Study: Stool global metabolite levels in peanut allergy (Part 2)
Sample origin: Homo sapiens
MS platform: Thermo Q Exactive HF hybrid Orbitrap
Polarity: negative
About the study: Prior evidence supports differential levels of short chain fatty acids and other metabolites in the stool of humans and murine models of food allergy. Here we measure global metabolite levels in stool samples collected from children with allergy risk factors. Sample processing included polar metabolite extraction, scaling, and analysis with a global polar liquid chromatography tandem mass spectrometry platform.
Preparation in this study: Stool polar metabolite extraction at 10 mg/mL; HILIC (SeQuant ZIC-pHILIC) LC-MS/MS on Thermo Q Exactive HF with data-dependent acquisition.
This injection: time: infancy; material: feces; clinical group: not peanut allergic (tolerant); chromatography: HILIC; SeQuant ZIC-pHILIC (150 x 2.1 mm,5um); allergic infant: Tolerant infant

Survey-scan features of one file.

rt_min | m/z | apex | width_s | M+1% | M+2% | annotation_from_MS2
3.43 | 272.0929 | 4.6e5 | 12 | - | - |
3.43 | 487.3430 | 4.4e5 | 17 | 31 | - |
3.43 | 229.1444 | 4.2e5 | 14 | - | - |
3.43 | 227.5810 | 3.8e5 | 12 | - | - |
3.43 | 194.9882 | 3.4e5 | 8 | - | - |
3.43 | 227.0710 | 3.1e5 | 12 | - | - |
3.43 | 220.0936 | 2.7e5 | 12 | - | - |
3.43 | 233.1467 | 2.6e5 | 21 | - | - |
3.46 | 199.0703 | 1.2e7 | 10 | 15 | - |
3.46 | 243.1712 | 5.6e6 | 10 | 11 | - |
3.46 | 294.1480 | 3.3e6 | 12 | 28 | - |
3.46 | 236.1150 | 3.0e6 | 12 | 18 | - |
3.46 | 303.1713 | 2.4e6 | 12 | 19 | - |
3.46 | 234.0807 | 1.8e6 | 8 | - | - |
3.46 | 239.1285 | 1.1e6 | 12 | - | - |
3.46 | 465.3218 | 8.5e5 | 25 | 35 | - |
3.46 | 235.1816 | 7.2e5 | 10 | 28 | - |
3.46 | 391.1435 | 6.8e5 | 15 | - | - |
3.46 | 221.1015 | 4.6e5 | 14 | 30 | - |
3.46 | 234.1735 | 3.8e5 | 12 | - | - |
3.46 | 200.0680 | 3.1e5 | 12 | - | - |
3.46 | 143.0759 | 2.9e5 | 8 | - | - |
3.49 | 235.1171 | 9.0e7 | 14 | 27 | - |
3.49 | 471.2423 | 4.7e6 | 14 | 25 | 3 |
3.49 | 282.1472 | 4.7e6 | 8 | 30 | - |
3.49 | 589.3027 | 1.4e6 | 12 | 31 | - |
3.49 | 405.2642 | 9.0e5 | 18 | 21 | - |
3.49 | 451.3427 | 6.3e5 | 16 | 40 | - |
3.49 | 263.1395 | 5.8e5 | 12 | - | - |
3.49 | 214.0934 | 4.4e5 | 8 | - | - |
3.49 | 314.2085 | 4.0e5 | 12 | - | - |
3.49 | 225.1241 | 2.7e5 | 14 | - | - |
3.49 | 501.3224 | 2.5e5 | 12 | - | - |
3.53 | 182.0453 | 1.6e7 | 10 | 4 | - |
3.53 | 68.9946 | 7.0e6 | 10 | - | - |
3.53 | 112.9627 | 3.0e6 | 6 | - | - |
3.53 | 317.1505 | 9.2e5 | 10 | - | - |
3.53 | 287.1249 | 7.6e5 | 10 | 22 | 16 |
3.53 | 343.2121 | 7.1e5 | 12 | 33 | - |
3.53 | 261.1279 | 6.0e5 | 10 | - | - |
3.53 | 565.3020 | 4.9e5 | 10 | 43 | - |
3.53 | 481.3163 | 4.5e5 | 14 | - | - |
3.53 | 129.0549 | 4.5e5 | 10 | - | - |
3.53 | 283.1458 | 4.2e5 | 24 | - | - |
3.53 | 330.2035 | 3.8e5 | 10 | - | - |
3.53 | 303.2178 | 3.7e5 | 12 | - | - |
3.53 | 255.1600 | 3.5e5 | 26 | - | - |
3.53 | 171.1019 | 3.5e5 | 18 | - | - |
3.53 | 281.1030 | 3.4e5 | 10 | - | - |
3.53 | 133.0575 | 3.4e5 | 8 | - | - |
3.53 | 285.1708 | 2.6e5 | 14 | - | - |
3.53 | 208.1280 | 2.5e5 | 14 | - | - |
3.56 | 112.9845 | 2.6e8 | 12 | 2 | - |
3.56 | 149.0599 | 1.6e7 | 8 | 5 | - |
3.56 | 115.0753 | 1.5e7 | 8 | 3 | - |
3.56 | 407.2802 | 9.1e6 | 10 | 21 | 3 |
3.56 | 174.9853 | 4.9e6 | 10 | - | - |
3.56 | 229.1555 | 4.7e6 | 8 | 7 | - |
3.56 | 227.1285 | 3.6e6 | 8 | 9 | - |
3.56 | 253.1078 | 1.5e6 | 10 | 14 | - |
3.56 | 208.0644 | 1.5e6 | 10 | - | - |
3.56 | 345.2281 | 1.0e6 | 8 | 21 | - |
3.56 | 261.1418 | 1.0e6 | 8 | 33 | - |
3.56 | 241.0989 | 8.8e5 | 12 | 22 | - |
3.56 | 290.1444 | 7.8e5 | 12 | 38 | - |
3.56 | 365.1967 | 7.7e5 | 14 | 25 | - |
3.56 | 381.1917 | 7.0e5 | 10 | - | - |
3.56 | 232.0589 | 6.7e5 | 10 | 22 | - |
3.56 | 226.9779 | 6.0e5 | 6 | - | - |
3.56 | 157.0862 | 5.1e5 | 12 | - | - |
3.56 | 307.1029 | 5.0e5 | 10 | - | - |
3.56 | 303.1528 | 4.8e5 | 12 | - | - |
3.56 | 423.2752 | 4.5e5 | 19 | 31 | - |
3.56 | 300.1923 | 4.3e5 | 10 | - | - |
3.56 | 221.0834 | 4.3e5 | 8 | - | - |
3.56 | 421.2594 | 4.0e5 | 14 | - | - |
3.56 | 164.1123 | 3.9e5 | 10 | - | - |
3.56 | 273.1708 | 3.8e5 | 10 | - | - |
3.56 | 343.6463 | 3.5e5 | 8 | - | - |
3.56 | 381.2284 | 3.3e5 | 10 | - | - |
3.56 | 302.1455 | 3.2e5 | 12 | 20 | - |
3.56 | 267.1600 | 3.2e5 | 16 | - | - |
3.56 | 185.1291 | 2.9e5 | 10 | - | - |
3.56 | 301.1376 | 2.9e5 | 8 | - | - |
3.56 | 290.1359 | 2.9e5 | 10 | 52 | - |
3.56 | 207.0675 | 2.8e5 | 8 | - | - |
3.56 | 607.3133 | 2.8e5 | 6 | - | - |
3.56 | 213.1241 | 2.6e5 | 8 | - | - |
3.56 | 259.6598 | 2.5e5 | 6 | - | - |
3.56 | 304.1609 | 2.5e5 | 12 | - | - |
3.59 | 532.2779 | 7.5e6 | 12 | 22 | 5 | C26H38N5O7-
3.59 | 113.0061 | 3.6e6 | 10 | - | - |
3.59 | 242.1068 | 2.5e6 | 12 | 32 | - |
3.59 | 193.0865 | 2.1e6 | 22 | 10 | - |
3.59 | 112.9623 | 1.9e6 | 10 | - | - |
3.59 | 199.1082 | 5.9e5 | 8 | - | - |
3.59 | 203.1284 | 4.2e5 | 10 | - | - |
3.59 | 323.1610 | 3.8e5 | 12 | - | - |
3.59 | 467.3375 | 3.3e5 | 17 | - | - |
3.59 | 222.0907 | 3.2e5 | 10 | - | - |
3.59 | 520.2305 | 3.1e5 | 15 | 25 | - |
3.59 | 202.1283 | 3.0e5 | 10 | - | - |
3.59 | 633.3254 | 3.0e5 | 10 | - | - |
3.59 | 269.1392 | 2.8e5 | 15 | 34 | - |
3.59 | 113.2700 | 2.7e5 | 10 | - | - |
3.59 | 259.1301 | 2.6e5 | 10 | - | - |
3.59 | 266.1509 | 2.5e5 | 25 | - | - |
3.63 | 243.1147 | 4.1e6 | 26 | 21 | - |
3.63 | 112.9632 | 1.6e6 | 8 | - | - |
3.63 | 146.0240 | 1.4e6 | 15 | 6 | - |
3.66 | 127.0754 | 3.6e7 | 37 | - | - |
3.69 | 338.1720 | 5.8e5 | 62 | 18 | - |
3.72 | 259.1085 | 6.1e5 | 22 | 11 | - |
3.77 | 131.0703 | 6.6e6 | 35 | 4 | - |
3.77 | 127.1012 | 4.3e5 | 17 | - | - |
3.77 | 100.9845 | 3.6e5 | 14 | - | - |
3.77 | 134.0062 | 2.7e5 | 20 | - | - |
3.80 | 123.0443 | 5.1e5 | 11 | - | - |
3.80 | 299.1499 | 4.7e5 | 55 | - | - |
3.82 | 121.0285 | 2.6e6 | 13 | 4 | - |
3.82 | 128.0788 | 2.3e6 | 29 | 3 | 5 |
3.85 | 286.1407 | 4.6e5 | 67 | - | - |
3.87 | 150.0011 | 4.7e6 | 13 | 3 | 2 |
3.90 | 127.0492 | 3.7e5 | 21 | - | - |
3.97 | 165.9783 | 1.2e7 | 15 | 5 | 5 |
3.97 | 252.1352 | 2.3e6 | 27 | 8 | - |
3.97 | 101.0410 | 5.6e5 | 9 | - | - |
3.97 | 181.9912 | 4.3e5 | 18 | - | - |
4.00 | 101.0779 | 6.2e5 | 7 | - | - |
4.00 | 127.1016 | 3.1e5 | 9 | - | - |
4.02 | 91.0210 | 3.1e6 | 86 | 1 | 1 |
4.02 | 100.9847 | 4.1e5 | 31 | - | - |
4.12 | 194.0487 | 2.3e6 | 40 | 5 | 3 |
4.12 | 101.0780 | 1.0e6 | 15 | - | - |
4.15 | 101.0782 | 1.2e6 | 15 | - | - |
4.15 | 109.0285 | 3.2e5 | 14 | - | - |
4.17 | 92.0576 | 2.8e5 | 36 | - | - |
4.25 | 193.0867 | 2.8e5 | 9 | - | - |
4.28 | 101.0413 | 1.4e6 | 14 | - | - |
4.30 | 101.0785 | 1.4e6 | 6 | 6 | - |
4.32 | 135.0442 | 9.6e6 | 41 | 0 | - |
4.32 | 116.0708 | 1.0e6 | 19 | 4 | - |
4.32 | 149.0271 | 5.1e5 | 9 | - | - |
4.32 | 100.9848 | 3.3e5 | 53 | - | - |
4.35 | 101.0597 | 1.1e8 | 45 | 6 | - |
4.35 | 91.0542 | 7.1e6 | 39 | - | - |
4.38 | 101.0410 | 1.3e6 | 6 | 7 | - |
4.43 | 136.0477 | 4.2e5 | 42 | - | - |
4.46 | 101.0413 | 1.4e6 | 15 | 6 | - |
4.54 | 101.0782 | 1.5e6 | 19 | 6 | - |
4.54 | 106.0401 | 4.5e5 | 6 | - | - |
4.54 | 321.1454 | 2.9e5 | 90 | - | - |
4.56 | 101.0417 | 1.4e6 | 14 | - | - |
4.56 | 121.0287 | 6.9e5 | 31 | - | - |
4.59 | 188.0348 | 3.3e5 | 39 | 19 | - |
4.62 | 101.0784 | 1.3e6 | 6 | - | - |
4.65 | 149.0271 | 8.9e5 | 27 | - | - |
4.67 | 138.0189 | 9.9e5 | 31 | 5 | - |
4.67 | 307.0670 | 9.9e5 | 53 | - | - |
4.67 | 233.0408 | 3.2e5 | 11 | - | - |
4.70 | 125.0348 | 4.8e5 | 14 | - | - |
4.72 | 255.0862 | 8.8e5 | 28 | 10 | - |
4.72 | 233.1681 | 3.0e5 | 30 | - | - |
4.75 | 233.1043 | 4.0e7 | 30 | 12 | - |
4.75 | 117.0547 | 6.0e6 | 33 | 3 | - |
4.75 | 227.1034 | 5.0e5 | 53 | 9 | - |
4.75 | 187.0243 | 3.1e5 | 54 | - | - |
4.78 | 101.0776 | 2.6e5 | 22 | - | - |
4.80 | 173.0450 | 6.2e5 | 28 | - | - |
4.83 | 94.9795 | 1.6e6 | 89 | - | - |
4.83 | 87.0587 | 3.8e5 | 4 | - | - |
4.83 | 234.1015 | 3.0e5 | 27 | - | - |
4.83 | 296.0999 | 2.7e5 | 27 | - | - |
4.85 | 188.0711 | 5.4e5 | 26 | - | - |
4.85 | 233.1695 | 2.9e5 | 10 | 13 | - |
4.88 | 119.0162 | 1.5e6 | 32 | - | - |
4.88 | 87.0291 | 6.8e5 | 11 | - | - |
4.95 | 201.1239 | 1.1e6 | 52 | 13 | - |
4.95 | 285.1706 | 9.8e5 | 62 | - | - |
4.95 | 229.0805 | 2.8e5 | 58 | - | - |
4.98 | 125.0346 | 5.3e6 | 17 | 3 | - |
4.98 | 87.0585 | 2.5e6 | 7 | - | - |
4.98 | 87.0292 | 2.4e6 | 8 | - | - |
4.98 | 151.0506 | 5.5e5 | 20 | 4 | - |
4.98 | 127.0755 | 2.6e5 | 15 | - | - |
5.08 | 87.0580 | 1.3e6 | 8 | - | - |
5.08 | 272.1250 | 7.3e5 | 46 | 14 | - |
5.11 | 87.0589 | 5.1e6 | 8 | 5 | - |
5.11 | 236.0980 | 5.8e5 | 43 | - | - |
5.11 | 184.0609 | 5.6e5 | 40 | 6 | - |
5.14 | 192.5816 | 4.5e5 | 45 | - | - |
5.14 | 87.0739 | 2.8e5 | 24 | - | - |
5.16 | 112.9846 | 3.1e5 | 16 | - | - |
5.18 | 87.0294 | 4.9e6 | 11 | - | - |
5.18 | 87.0590 | 4.4e6 | 6 | 5 | - |
5.20 | 253.1305 | 2.0e7 | 28 | 7 | - |
5.20 | 296.6168 | 3.4e5 | 30 | - | - |
5.20 | 117.0548 | 3.3e5 | 13 | - | - |
5.20 | 386.1719 | 3.1e5 | 31 | - | - |
5.23 | 87.0295 | 5.7e6 | 6 | - | - |
